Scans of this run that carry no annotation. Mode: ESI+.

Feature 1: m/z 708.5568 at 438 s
masses = np.array([67.057,107.090,131.083,143.085,171.126,184.074,185.130,199.107,209.125,225.167,311.232,361.281,363.292,385.268,385.297,673.508,673.544,691.518,691.570,708.552])
heights = np.array([2,1,1,2,2,4,2,2,1,2,3,1,28,6,1,7,6,20,1,100])

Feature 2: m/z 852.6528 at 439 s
masses = np.array([129.064,184.073,185.079,186.076,361.274,362.281,392.299,393.303,484.279,485.289,579.541,611.571,612.557,667.550,749.493,753.528,753.569,753.611,763.561,763.586,763.616,764.568,764.610,765.606,765.662,784.579,784.603,790.470,790.532,791.504,791.523,792.508,794.606,812.604,812.644])
heights = np.array([1,25,7,11,4,6,4,13,2,2,1,3,3,3,7,5,37,4,2,7,8,4,34,100,2,4,8,8,3,1,3,61,64,13,3])

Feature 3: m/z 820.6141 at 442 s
masses = np.array([184.073,679.566,762.600,820.610])
heights = np.array([16,35,100,62])

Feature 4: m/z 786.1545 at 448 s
masses = np.array([125.002,184.074,185.081,601.509,602.517,726.510,727.510,760.577,761.585,762.602,763.603,764.597,783.559,784.104,784.147,784.588])
heights = np.array([3,100,3,2,2,4,2,2,2,13,3,3,2,2,2,13])

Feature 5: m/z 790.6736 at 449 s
masses = np.array([125.001,184.074,185.077,186.078,788.101])
heights = np.array([7,100,52,27,14])

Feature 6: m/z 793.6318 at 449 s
masses = np.array([184.073,185.076,186.078,187.082,608.563,651.534,652.539,735.578,790.625,793.628])
heights = np.array([6,3,3,1,1,8,100,4,2,77])

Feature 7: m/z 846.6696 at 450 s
masses = np.array([184.074,661.614,705.585,788.618,846.668])
heights = np.array([11,5,2,100,18])

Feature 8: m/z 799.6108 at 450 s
masses = np.array([146.982,184.072,504.343,506.359,605.549,627.531,657.576,658.573,751.525,788.616,789.619,790.621,791.624,799.606])
heights = np.array([1,17,3,1,3,9,1,7,12,100,9,2,1,35])

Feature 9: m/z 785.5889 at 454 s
masses = np.array([146.982,184.074,579.533,580.538,601.521,602.518,725.506,726.506,760.589,763.616,764.603,767.642,782.574,783.115,785.595])
heights = np.array([2,27,1,3,1,8,2,17,1,1,1,2,1,1,100])

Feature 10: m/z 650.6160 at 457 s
masses = np.array([59.063,60.047,88.118,133.091,184.073,249.219,262.250,263.242,266.245,280.249,280.265,298.279,335.244,348.326,413.260,413.284,414.250,414.275,551.429,552.510,563.402,574.552,574.578,632.585,632.613,633.596,648.572,650.618])
heights = np.array([7,1,1,1,2,1,2,1,4,1,1,1,2,1,2,1,1,1,2,3,2,2,1,2,3,1,1,100])

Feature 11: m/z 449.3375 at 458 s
masses = np.array([58.890,59.064,102.134,350.342,449.340])
heights = np.array([2,72,1,8,100])

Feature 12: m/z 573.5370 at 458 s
masses = np.array([59.063,123.117,434.388,434.422,482.430,500.447,538.470,538.494,556.422,571.699,573.530])
heights = np.array([2,1,2,1,1,21,1,6,1,2,100])

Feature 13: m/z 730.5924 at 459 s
masses = np.array([265.250,294.318,307.299,308.296,313.275,339.289,341.299,364.260,367.322,392.291,418.310,462.298,466.322,589.555,712.565,728.280])
heights = np.array([2,4,4,1,6,100,2,7,18,53,3,6,1,34,5,1])

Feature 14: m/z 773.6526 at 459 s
masses = np.array([184.073,341.304,342.312,631.546,631.573,632.568,725.514,762.598,771.126,771.195,773.644])
heights = np.array([25,1,1,1,4,67,1,4,1,1,100])

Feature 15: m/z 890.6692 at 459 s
masses = np.array([184.074,788.623,789.617,832.580,890.662])
heights = np.array([13,1,10,1,100])

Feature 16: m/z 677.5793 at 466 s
masses = np.array([59.063,253.249,344.210,576.417,579.536,617.540,642.559,669.429,675.428,675.463,677.584])
heights = np.array([9,1,1,2,25,1,4,1,1,2,100])

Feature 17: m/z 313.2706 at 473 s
masses = np.array([57.037,57.072,65.043,67.059,69.073,71.087,81.071,81.079,83.088,85.105,88.114,91.057,95.088,109.100,121.032,123.077,123.115,149.024,159.117,159.143,161.098,169.067,175.165,205.085,221.167,226.171,239.067,239.077,239.237,257.252,257.274,296.190,296.208,313.275])
heights = np.array([2,4,1,1,1,5,2,1,1,3,1,32,3,2,1,1,1,52,1,1,1,1,1,14,1,1,1,1,1,3,1,5,1,100])

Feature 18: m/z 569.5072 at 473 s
masses = np.array([191.199,239.236,285.248,311.258,311.274,312.264,313.274,551.503,569.511])
heights = np.array([2,10,3,2,1,3,68,100,7])

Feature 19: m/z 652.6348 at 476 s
masses = np.array([59.063,264.273,292.289,297.272,558.563,576.566,594.586,634.612,650.548,652.636])
heights = np.array([12,1,1,1,1,3,1,2,1,100])

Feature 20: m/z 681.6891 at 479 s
masses = np.array([88.113,264.273,383.155,440.209,495.272,496.265,551.332,552.333,576.560,576.585,594.586,607.394,608.397,663.467,664.457,664.558,667.526,681.683])
heights = np.array([11,3,2,1,5,11,3,15,1,5,1,4,22,2,100,1,2,33])

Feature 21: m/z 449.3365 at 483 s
masses = np.array([59.063,350.339,368.331,389.036,449.337])
heights = np.array([64,2,1,1,100])

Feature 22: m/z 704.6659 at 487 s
masses = np.array([59.063,184.074,262.254,313.275,392.295,563.545,628.601,628.622,646.624,704.665])
heights = np.array([11,4,1,3,3,2,3,1,1,100])

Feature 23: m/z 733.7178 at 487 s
masses = np.array([88.114,184.075,185.074,185.088,262.253,313.272,314.281,341.295,341.309,342.310,369.329,392.294,393.297,420.315,420.333,421.322,421.336,465.322,547.350,548.344,592.565,592.585,628.604,646.592,646.629,733.713])
heights = np.array([28,60,6,3,4,19,16,6,4,21,5,16,12,3,3,9,5,6,8,5,11,8,24,5,9,100])

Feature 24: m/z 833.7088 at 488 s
masses = np.array([184.074,833.709])
heights = np.array([25,100])

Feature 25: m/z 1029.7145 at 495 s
masses = np.array([184.074,550.335,690.513,857.638,981.635,1018.725,1019.734,1021.709,1029.712])
heights = np.array([5,3,1,9,8,100,8,1,25])

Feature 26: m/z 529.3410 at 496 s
masses = np.array([86.097,125.001,162.947,163.016,191.039,219.071,231.068,259.106,259.166,366.028,367.195,368.199,491.253,507.349,508.355,527.657,529.341])
heights = np.array([2,2,1,3,2,1,2,1,1,2,100,40,1,33,25,3,63])

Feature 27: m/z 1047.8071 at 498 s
masses = np.array([184.074,282.281,651.534,657.581,657.604,1030.784,1041.717])
heights = np.array([36,41,88,5,7,100,6])

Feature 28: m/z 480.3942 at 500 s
masses = np.array([88.113,89.117,90.121,223.067,266.996,281.053,297.083,357.068,372.970,391.265,393.233,400.313,420.332,480.394])
heights = np.array([86,33,4,1,1,2,2,1,5,1,1,1,1,100])

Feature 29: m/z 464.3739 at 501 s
masses = np.array([74.099,88.113,149.021,341.019,342.028,343.018,363.167,381.158,447.113,447.339,464.379])
heights = np.array([55,10,5,5,2,5,2,5,4,9,100])

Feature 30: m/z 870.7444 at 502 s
masses = np.array([59.060,184.072,185.079,264.262,264.275,614.629,629.554,632.632,685.595,685.612,697.502,753.554,783.572,785.583,785.641,794.640,794.680,794.714,810.568,810.605,810.651,811.460,811.592,812.584,812.598,812.622,834.677])
heights = np.array([18,43,8,14,7,17,11,95,6,11,7,23,12,100,20,12,54,16,22,52,44,12,12,8,19,83,24])

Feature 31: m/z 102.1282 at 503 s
masses = np.array([53.005,57.074,58.068,59.899,60.048,60.085,61.068,67.992,72.082,74.098,84.085,102.130])
heights = np.array([1,1,4,1,49,38,1,1,1,2,1,100])

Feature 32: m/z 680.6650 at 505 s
masses = np.array([59.063,264.269,439.204,495.268,512.242,551.327,586.593,604.601,607.391,622.615,662.644,663.451,680.666])
heights = np.array([12,1,1,3,1,4,1,4,5,1,3,22,100])

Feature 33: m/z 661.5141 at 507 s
masses = np.array([659.414,661.517])
heights = np.array([1,100])

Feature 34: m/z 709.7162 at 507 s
masses = np.array([59.062,60.069,88.113,264.269,552.321,604.596,608.392,622.608,633.628,664.460,707.437,709.713])
heights = np.array([1,1,26,3,1,13,1,6,1,4,1,100])

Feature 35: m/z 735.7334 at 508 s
masses = np.array([88.114,184.073,185.077,264.269,630.617,648.632,733.228,735.735])
heights = np.array([30,100,16,3,18,9,4,73])

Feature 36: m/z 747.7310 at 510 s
masses = np.array([184.073,185.075,262.252,264.268,280.263,431.335,605.556,606.550,612.612,630.618,648.623,649.501,687.522,689.563,704.476,747.722])
heights = np.array([13,2,13,11,3,2,2,33,7,100,27,3,3,1,4,21])

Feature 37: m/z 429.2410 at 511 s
masses = np.array([59.071,88.113,102.130,103.128,121.062,137.130,149.087,163.110,163.118,163.148,165.091,177.095,191.093,205.119,205.132,271.156,272.161,309.053,329.332,341.023,369.007,369.121,369.209,371.331,383.333,401.342,410.923,411.368,412.398,429.241])
heights = np.array([1,6,5,2,2,1,1,1,4,2,10,1,3,1,1,2,3,1,1,3,1,2,2,2,8,2,2,1,4,100])

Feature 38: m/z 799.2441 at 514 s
masses = np.array([59.064,149.021,150.024,167.030,168.038,184.074,261.141,261.160,279.147,280.167,391.284,392.285,408.316,409.306,670.616,739.504,739.558,740.459,740.487,740.558,740.598,781.651,782.575,788.613,797.043,799.247])
heights = np.array([9,4,1,2,2,3,1,1,1,1,15,14,1,1,1,1,3,1,3,1,1,1,2,1,1,100])

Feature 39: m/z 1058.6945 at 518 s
masses = np.array([184.074,550.335,875.631,885.676,886.664,886.694,999.620,1009.676,1010.669,1046.757,1047.755,1048.765,1053.217,1053.736,1058.700])
heights = np.array([2,1,2,2,1,1,12,1,2,12,21,10,1,1,100])

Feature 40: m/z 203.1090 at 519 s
masses = np.array([83.000,84.996,101.009,101.951,102.095,102.124,105.073,111.001,111.008,119.022,123.089,129.065,143.018,143.055,146.078,161.061,161.961,170.104,185.137])
heights = np.array([100,5,72,11,36,16,9,2,4,4,8,6,4,89,7,5,5,5,15])

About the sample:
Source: Mus musculus
Sample: genotype: db/db; health: diabetic; enos background: +/+; material: retina
Data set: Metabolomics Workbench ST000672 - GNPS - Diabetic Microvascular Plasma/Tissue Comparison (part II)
